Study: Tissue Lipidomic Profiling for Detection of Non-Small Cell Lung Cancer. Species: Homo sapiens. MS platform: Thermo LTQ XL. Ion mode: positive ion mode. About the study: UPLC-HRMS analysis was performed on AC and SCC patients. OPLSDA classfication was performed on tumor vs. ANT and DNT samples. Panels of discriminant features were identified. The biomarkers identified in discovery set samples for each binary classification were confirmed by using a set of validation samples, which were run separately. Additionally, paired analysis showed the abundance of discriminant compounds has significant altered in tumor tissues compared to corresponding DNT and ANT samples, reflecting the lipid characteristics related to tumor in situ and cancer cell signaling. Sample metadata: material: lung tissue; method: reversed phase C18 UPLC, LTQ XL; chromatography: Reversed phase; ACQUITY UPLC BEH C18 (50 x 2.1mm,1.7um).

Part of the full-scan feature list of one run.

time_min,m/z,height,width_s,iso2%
12.86,810.7265,4.7e3,8,-
12.86,812.5542,4.7e3,8,-
12.86,785.7641,4.4e3,10,-
12.86,792.5154,4.3e3,8,-
12.88,811.6106,1.2e4,16,-
12.90,648.5601,5.1e3,24,-
12.93,811.7720,6.3e3,9,-
12.93,811.8001,5.1e3,12,-
12.95,881.6348,1.0e4,30,-
12.97,890.6657,6.9e3,23,-
12.99,811.6129,7.3e3,14,-
12.99,816.6625,5.8e3,7,-
13.02,811.7400,7.1e3,15,-
13.02,890.6858,4.1e3,14,27
13.04,772.6389,4.8e3,14,-
13.06,730.5805,6.5e3,14,-
13.06,1265.8634,5.6e3,15,-
13.06,811.7833,4.7e3,4,-
13.06,788.6913,4.4e3,15,-
13.08,778.5859,6.3e4,11,3
13.13,1263.8425,3.5e4,15,17
13.15,824.6616,5.4e4,14,6
13.15,688.5926,1.5e4,14,10
13.15,841.6704,9.8e3,20,-
13.15,814.6097,4.9e3,18,-
13.15,823.6436,4.8e3,20,-
13.17,209.1556,9.6e3,71,-
13.20,840.6566,5.6e4,23,-
13.20,811.6545,6.2e3,16,-
13.20,850.6714,5.0e3,20,-
13.20,384.9379,4.4e3,32,-
13.20,760.6269,4.2e3,23,-
13.22,212.1512,8.0e3,30,-
13.22,798.6536,5.0e3,9,-
13.24,618.5494,1.4e4,20,-
13.24,822.6410,1.1e4,16,-
13.24,118.1233,4.9e3,74,-
13.24,256.1778,4.1e3,31,-
13.26,244.1934,1.6e4,68,-
13.26,187.1279,4.2e3,45,-
13.31,311.0167,6.2e4,71,-
13.31,814.6785,6.0e3,19,-
13.33,141.1145,1.9e4,62,-
13.33,1237.8244,1.7e4,16,23
13.33,274.2769,7.7e3,31,-
13.33,150.1136,4.1e3,23,-
13.35,118.0869,4.4e4,48,-
13.35,130.1599,1.6e4,72,-
13.35,168.1245,1.2e4,22,-
13.35,265.0107,9.1e3,30,-
13.35,644.5655,8.5e3,26,-
13.35,186.0454,7.7e3,70,-
13.35,251.1461,7.1e3,32,-
13.35,267.9852,6.2e3,35,-
13.38,174.1618,4.8e4,91,-
13.38,250.9588,4.7e4,97,-
13.38,242.1777,8.2e3,67,-
13.38,125.1080,8.0e3,34,-
13.40,171.1508,6.0e4,38,-
13.40,116.1441,2.8e4,101,-
13.40,195.1246,1.6e4,63,-
13.40,225.1509,1.1e4,66,-
13.40,218.1408,9.0e3,34,-
13.40,172.1348,8.2e3,35,-
13.40,223.1507,7.4e3,32,-
13.40,748.5950,5.4e3,7,-
13.40,104.0711,4.6e3,47,-
13.42,184.0751,2.3e4,58,-
13.42,100.1125,7.5e3,34,-
13.44,822.6047,1.2e4,15,16
13.44,167.0143,7.1e3,31,-
13.44,151.0977,6.6e3,43,-
13.47,766.5791,7.9e3,15,-
13.47,104.1074,7.8e3,30,-
13.47,822.6220,6.0e3,16,34
13.47,238.0971,5.8e3,30,-
13.49,780.5991,5.6e4,12,5
13.49,720.5625,5.6e4,12,5
13.49,763.6251,6.4e3,12,-
13.51,816.6608,6.4e3,14,-
13.53,598.5684,8.7e3,11,-
13.53,598.6058,6.9e3,14,-
13.56,838.7091,7.9e3,9,-
13.56,776.6356,6.1e3,14,-
13.60,746.6276,8.3e3,19,-
13.60,746.6516,7.3e3,19,-
13.60,746.5144,6.7e3,18,-
13.60,791.5818,5.7e3,19,-
13.60,762.6239,5.6e3,27,-
13.62,768.5566,1.1e4,20,-
13.62,746.5358,6.7e3,20,-
13.65,796.5902,1.3e4,19,10
13.65,747.5426,6.0e3,12,-
13.65,756.6603,4.7e3,14,-
13.65,816.5365,4.2e3,18,-
13.67,624.5626,3.2e4,14,5
13.67,776.6222,1.8e4,20,14
13.67,796.6054,7.3e3,16,-
13.67,165.7975,6.0e3,8,-
13.67,165.9088,5.2e3,8,-
